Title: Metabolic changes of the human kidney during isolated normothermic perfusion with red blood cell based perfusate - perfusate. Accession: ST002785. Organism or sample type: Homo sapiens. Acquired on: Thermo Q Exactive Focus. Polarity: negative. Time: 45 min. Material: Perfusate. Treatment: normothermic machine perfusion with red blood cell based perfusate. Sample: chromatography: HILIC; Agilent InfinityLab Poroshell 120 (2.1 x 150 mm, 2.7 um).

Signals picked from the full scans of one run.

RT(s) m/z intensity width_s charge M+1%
89 454.052 9.1e4 7 - -
89 302.005 8.9e4 2 - -
89 441.395 8.6e4 2 - -
89 173.082 7.4e4 3 - -
89 144.045 6.3e4 10 - -
89 251.352 2.9e5 2 - -
89 327.253 2.7e5 4 1 22
89 387.097 2.6e5 5 - -
89 508.743 2.1e5 2 - -
89 226.007 2.1e5 4 - -
89 420.419 2.1e5 2 - -
89 249.186 2.1e5 2 - -
89 233.155 1.8e5 21 - -
89 536.627 1.6e5 2 - -
89 357.013 1.5e5 4 - -
89 377.003 1.4e5 3 - -
89 169.087 1.4e5 7 - -
89 538.642 1.1e5 1 - -
89 195.139 1.1e5 4 - -
89 434.992 1.0e5 2 - -
89 137.024 9.8e4 4 - -
89 181.036 9.6e4 5 - -
89 358.992 9.5e4 4 - -
89 541.457 9.1e4 2 - -
89 186.077 8.7e4 22 - -
89 270.399 8.1e4 1 - -
89 223.134 7.4e4 8 - -
89 319.230 6.1e4 4 - -
89 221.155 2.9e5 2 - -
89 238.343 2.5e5 2 - -
89 465.359 2.4e5 2 - -
89 309.171 2.2e5 2 - -
89 447.348 2.2e5 2 1 36
89 248.080 2.2e5 2 - -
89 295.227 2.1e5 2 - -
89 241.181 2.1e5 2 - -
89 449.364 1.8e5 2 - -
89 463.343 1.7e5 2 - -
89 421.070 1.7e5 2 - -
89 183.139 1.7e5 3 - -
89 302.985 1.6e5 2 - -
89 288.075 1.6e5 13 - -
89 493.390 1.6e5 2 - -
89 495.406 1.6e5 2 - -
89 247.171 1.5e5 2 - -
89 452.992 1.4e5 3 - -
89 313.238 1.4e5 3 - -
89 575.468 1.4e5 2 - -
89 517.390 1.3e5 2 - -
89 145.051 1.3e5 2 - -
89 447.134 1.3e5 2 - -
89 519.406 1.3e5 2 - -
89 425.364 1.3e5 2 - -
89 222.315 1.3e5 2 - -
89 511.400 1.2e5 2 - -
89 299.370 1.2e5 2 - -
89 329.152 1.2e5 2 - -
89 439.344 1.1e5 2 - -
89 591.463 1.1e5 2 - -
89 220.147 1.0e5 2 - -
89 211.134 1.0e5 7 - -
89 312.379 9.8e4 2 - -
89 182.028 9.8e4 2 - -
89 335.367 9.6e4 1 - -
89 287.222 9.0e4 3 - -
89 437.327 8.9e4 2 - -
89 150.002 8.1e4 4 - -
89 303.039 8.0e4 4 - -
89 237.150 7.7e4 5 - -
89 343.212 7.7e4 2 - -
89 325.201 6.7e4 2 - -
89 249.150 6.6e4 3 - -
89 159.066 6.2e4 3 - -
89 473.364 6.2e4 2 - -
89 243.124 5.8e4 2 - -
89 327.181 5.2e4 4 - -
89 489.358 5.0e4 2 - -
90 243.196 2.4e5 2 - -
90 445.332 2.4e5 2 1 39
90 213.150 2.2e5 2 - -
90 537.416 2.1e5 2 - -
90 197.155 2.0e5 2 - -
90 215.165 2.0e5 2 - -
90 201.150 1.9e5 2 - -
90 311.223 1.6e5 2 - -
90 226.018 1.6e5 3 - -
90 167.108 1.6e5 3 - -
90 287.082 1.3e5 8 - -
90 239.165 1.1e5 2 - -
90 183.103 1.0e5 3 - -
90 521.422 9.4e4 2 - -
90 155.108 9.1e4 3 - -
90 143.071 9.0e4 3 - -
90 185.082 8.6e4 6 - -
90 329.233 7.8e4 2 - -
90 398.486 7.3e4 2 - -
90 283.155 6.0e4 7 - -
90 183.015 1.7e5 14 - -
90 141.128 1.0e5 2 - -
90 145.114 9.1e4 3 - -
90 555.154 7.4e4 9 - -
90 217.145 7.3e4 3 - -
90 229.144 7.1e4 3 - -
90 180.066 6.1e4 5 - -
90 364.056 5.8e4 14 - -
90 205.123 5.8e4 2 - -
90 302.143 4.6e4 2 - -
90 308.060 7.9e4 16 - -
90 143.021 6.6e4 16 - -
91 75.009 9.7e4 6 - -
91 240.064 8.8e4 4 - -
91 370.061 8.1e4 16 - -
91 389.290 3.8e4 6 - -
92 236.971 9.9e4 17 - -
92 214.047 4.2e4 11 - -
92 150.056 1.3e5 33 - -
92 143.155 6.0e4 3 - -
92 147.947 4.0e4 12 - -
92 96.976 7.0e4 8 - -
92 98.972 4.8e4 9 - -
93 108.996 2.7e5 16 - -
93 123.989 6.3e4 15 - -
93 125.900 6.2e4 8 - -
93 142.996 3.2e4 12 - -
93 167.983 3.6e4 6 - -
93 83.025 5.4e4 10 - -
93 180.879 3.7e4 6 - -
94 157.872 1.9e5 26 - -
94 123.902 1.8e5 22 - -
94 173.009 6.1e4 14 - -
94 368.082 1.5e5 14 - -
94 99.006 1.3e5 15 - -
94 146.908 1.2e5 13 - -
94 121.039 1.0e5 28 - -
94 428.103 8.1e4 13 - -
94 304.078 5.2e4 12 - -
94 159.869 4.8e4 16 - -
94 169.025 4.7e4 13 - -
94 145.098 3.5e4 7 - -
94 101.981 3.3e4 11 - -
94 156.991 2.4e5 23 - -
94 219.907 1.8e5 13 - -
94 113.022 1.2e5 14 - -
94 137.036 1.1e5 17 - -
94 123.027 4.3e4 14 - -
95 103.040 1.6e5 18 - -
95 181.009 6.2e4 12 - -
95 201.822 5.7e4 8 - -
95 232.979 4.5e4 13 - -
95 114.020 4.1e4 14 - -
96 148.907 6.0e4 12 - -
96 223.020 5.2e4 13 - -
96 826.052 4.0e4 8 - -
96 199.823 3.8e4 9 - -
96 119.000 3.7e4 21 - -
96 234.976 2.6e5 18 - -
96 221.905 8.0e4 12 - -
96 117.019 5.2e4 15 - -
96 140.047 3.3e4 12 - -
97 240.064 9.2e4 3 - -
97 154.947 3.2e4 10 - -
97 143.153 8.4e4 8 - -
97 239.096 4.2e4 9 - -
97 189.113 3.6e4 21 - -
97 225.111 1.9e5 7 - -
97 253.877 1.8e5 11 - -
97 201.113 1.3e5 8 - -
97 332.084 1.0e5 23 - -
97 143.061 9.3e4 5 - -
97 353.160 8.4e4 4 - -
97 324.878 7.9e4 9 - -
97 223.096 3.9e4 8 - -
97 222.765 3.8e4 5 - -
97 185.996 3.8e4 21 - -
97 143.991 3.4e4 10 - -
98 133.051 2.9e5 16 - -
98 159.048 1.7e5 5 - -
98 139.113 7.8e4 3 - -
98 135.047 5.8e4 10 - -
98 268.031 5.5e4 8 - -
98 116.072 4.7e4 21 - -
98 215.092 4.7e4 8 - -
98 326.875 4.6e4 10 - -
98 183.066 3.6e4 14 - -
98 242.176 2.1e5 8 - -
98 263.074 1.1e5 12 - -
98 287.082 9.6e4 7 - -
98 213.110 6.8e4 6 - -
98 244.119 5.4e4 7 - -
98 231.160 5.2e4 7 - -
98 197.031 5.1e4 8 - -
98 203.110 5.1e4 7 - -
98 327.198 4.6e4 2 - -
98 235.954 4.6e4 11 - -
98 272.822 4.4e4 8 - -
98 341.195 4.1e4 2 - -
98 205.105 3.8e4 7 - -
98 172.106 3.6e4 2 - -
98 159.155 2.1e5 2 - -
98 178.815 1.9e5 9 - -
98 446.189 1.4e5 7 - -
98 320.216 9.5e4 2 - -
98 247.990 8.8e4 12 - -
98 243.085 5.2e4 6 - -
98 186.974 3.2e4 11 - -
99 176.817 1.4e5 10 - -
99 235.974 9.3e4 16 - -
99 360.115 8.9e4 16 - -
99 85.029 6.6e4 19 - -
99 168.999 6.3e4 8 - -
99 124.040 3.7e4 15 - -
99 348.104 5.9e4 13 - -
99 300.094 4.0e4 14 - -
99 113.024 3.2e4 5 - -
99 173.957 3.2e4 5 - -
100 164.057 4.7e4 17 - -
100 254.961 3.6e4 12 - -
100 244.897 3.3e4 2 - -
100 217.878 4.4e4 10 - -
100 180.813 8.6e4 10 - -
100 799.035 6.4e4 5 - -
100 274.820 5.7e4 9 - -
100 145.087 5.0e4 8 - -
100 483.936 3.2e4 6 - -
101 801.031 6.9e4 5 1 35
101 180.999 6.5e4 13 - -
101 173.072 5.9e4 23 - -
101 143.035 4.2e4 15 - -
101 130.059 1.5e5 15 - -
101 173.118 9.0e4 9 - -
101 244.080 6.0e4 7 - -
101 327.198 4.8e4 2 - -
101 119.070 3.3e4 22 - -
101 129.019 2.3e5 25 - -
101 101.024 1.3e5 20 - -
101 341.194 4.1e4 2 - -
101 289.166 3.6e4 6 - -
102 127.001 2.2e5 19 - -
102 259.028 2.0e5 7 - -
102 115.004 1.8e5 21 - -
102 255.091 9.8e4 7 - -
102 142.917 6.4e4 15 - -
102 140.919 5.5e4 18 - -
102 254.015 5.2e4 7 - -
102 172.097 4.9e4 14 - -
102 118.005 4.7e4 24 - -
102 163.076 4.1e4 8 - -
102 227.091 4.0e4 6 - -
102 172.106 3.8e4 4 - -
102 214.022 3.4e4 12 - -
102 481.939 5.3e4 10 - -
102 204.132 4.6e4 9 - -
102 247.119 4.1e4 11 - -
102 446.960 3.8e4 5 - -
102 153.055 5.6e4 7 - -
102 163.008 4.0e4 23 - -
103 245.895 1.1e5 6 - -
103 190.859 8.6e4 6 - -
103 192.856 6.0e4 5 - -
103 232.868 4.6e4 19 - -
103 228.873 3.0e5 20 - -
103 243.899 2.5e5 6 - -
103 230.870 2.2e5 20 - -
103 125.900 6.3e4 6 - -
103 321.041 6.2e4 4 - -
103 117.056 5.9e4 17 - -
103 344.037 5.8e4 6 - -
103 444.964 5.5e4 4 - -
103 113.061 4.4e4 7 - -
103 404.059 3.7e4 5 - -
104 216.880 2.6e5 6 - -
104 218.876 1.2e5 7 - -
104 226.996 6.4e4 5 - -
104 135.047 6.3e4 8 - -
104 105.019 5.4e4 14 - -
104 208.935 5.2e4 5 - -
104 220.873 3.7e4 8 - -
104 480.940 6.4e4 5 - -
104 169.834 2.0e5 9 - -
104 167.837 1.6e5 8 - -
104 163.840 1.5e5 10 - -
104 136.863 1.2e5 16 - -
104 92.034 7.4e4 32 - -
104 482.937 6.9e4 5 - -
104 125.900 5.7e4 4 - -
104 243.135 4.5e4 10 - -
105 193.854 1.6e5 8 - -
105 171.832 1.1e5 8 - -
105 143.869 4.7e4 7 - -
105 195.851 4.0e4 7 - -
105 165.837 1.4e5 12 - -
105 229.119 9.4e4 10 - -
105 153.992 3.2e4 17 - -
106 105.019 5.1e4 16 - -
107 159.076 6.2e4 18 - -
107 111.000 3.9e4 23 - -
108 180.842 7.2e4 19 - -
108 161.072 4.4e4 27 - -
108 372.073 3.3e4 15 - -
108 407.033 5.7e4 13 - -
109 421.070 8.5e4 9 - -
109 192.078 4.2e4 14 - -
109 178.844 6.2e4 15 - -
109 143.063 3.9e4 6 - -
109 257.939 6.2e4 21 - -
109 125.900 4.8e4 5 - -
110 155.866 6.1e4 8 - -
110 194.093 5.5e4 15 - -
110 191.107 3.5e4 28 - -
111 432.994 4.1e4 8 - -
111 434.992 4.1e4 9 - -
111 153.868 9.7e4 9 - -
111 148.096 9.0e4 17 - -
111 215.138 4.2e4 27 - -
112 138.890 7.9e4 10 - -
112 235.120 5.1e4 17 - -
112 345.054 4.8e4 8 - -
112 488.970 4.2e4 6 - -
112 333.131 3.2e4 12 - -
112 179.902 4.1e4 11 - -
112 423.067 4.1e4 6 - -
113 157.976 3.9e4 27 - -
113 208.790 3.5e4 11 - -
113 134.080 3.6e4 12 - -
113 390.048 2.3e5 11 - -
113 210.088 1.2e5 14 - -
113 165.894 8.2e4 8 - -
113 177.905 5.6e4 10 - -
113 208.921 4.9e4 11 - -
113 180.078 4.7e4 25 - -
115 174.887 1.3e5 9 - -
115 124.984 9.9e4 9 - -
115 256.994 7.3e4 13 - -
115 152.939 6.4e4 8 - -
115 201.906 5.9e4 12 - -
115 197.038 5.2e4 12 - -
115 212.002 5.2e4 4 - -
115 135.047 4.8e4 9 - -
115 154.947 4.7e4 7 - -
115 411.026 3.9e4 7 - -
115 186.974 3.8e4 4 - -
115 117.983 3.7e4 6 - -
115 172.958 3.1e5 8 - -
115 169.017 2.8e5 28 - -
115 116.972 2.6e5 10 - -
115 336.071 9.3e4 9 - -
115 128.950 7.6e4 8 - -
115 338.067 4.1e4 9 - -
115 276.000 2.3e5 4 - -
115 97.965 8.7e4 13 - -
115 176.984 8.3e4 6 - -
115 254.997 6.3e4 16 - -
115 232.979 4.5e4 5 - -
116 100.933 1.7e5 8 - -
116 131.944 1.6e5 7 - -
116 113.926 8.2e4 8 - -
116 201.017 3.8e4 5 - -
116 99.962 3.5e4 6 - -
116 99.926 5.2e4 12 - -
116 210.931 3.5e4 7 - -
116 151.043 1.2e5 33 - -
116 118.969 8.7e4 9 - -
117 156.998 1.7e5 7 - -
117 120.035 1.1e5 8 - -
117 312.172 1.0e5 8 - -
117 178.959 8.5e4 10 - -
117 237.080 6.7e4 6 - -
117 185.049 5.9e4 7 - -
117 140.986 5.6e4 9 - -
117 176.884 4.7e4 10 - -
117 241.106 2.5e5 7 - -
117 260.023 1.8e5 6 - -
117 166.022 1.2e5 9 - -
117 180.033 7.7e4 7 - -
117 183.097 6.5e4 15 - -
117 223.020 4.5e4 6 - -
117 253.111 4.3e4 5 - -
117 132.942 4.2e4 6 - -
117 232.009 4.0e4 6 - -
117 278.073 3.6e4 6 - -
118 156.001 2.4e5 8 - -
118 88.012 1.1e5 8 - -
118 217.034 5.1e4 5 - -
118 131.973 4.6e4 5 - -
118 223.095 4.1e4 5 - -
118 249.099 4.8e4 6 - -
118 266.187 3.9e4 11 - -
118 239.129 8.1e4 6 - -
118 136.991 4.6e4 7 - -
118 235.974 4.6e4 7 - -
118 430.193 4.3e4 5 - -
118 151.061 3.7e4 5 - -
119 207.012 6.2e4 7 - -
119 159.050 3.7e4 4 - -
119 156.005 1.1e5 8 - -
119 199.035 6.1e4 11 - -
119 181.072 3.7e4 29 - -
119 339.199 2.7e5 8 1 22
119 367.358 2.0e5 3 1 25
119 222.080 1.8e5 8 1 17
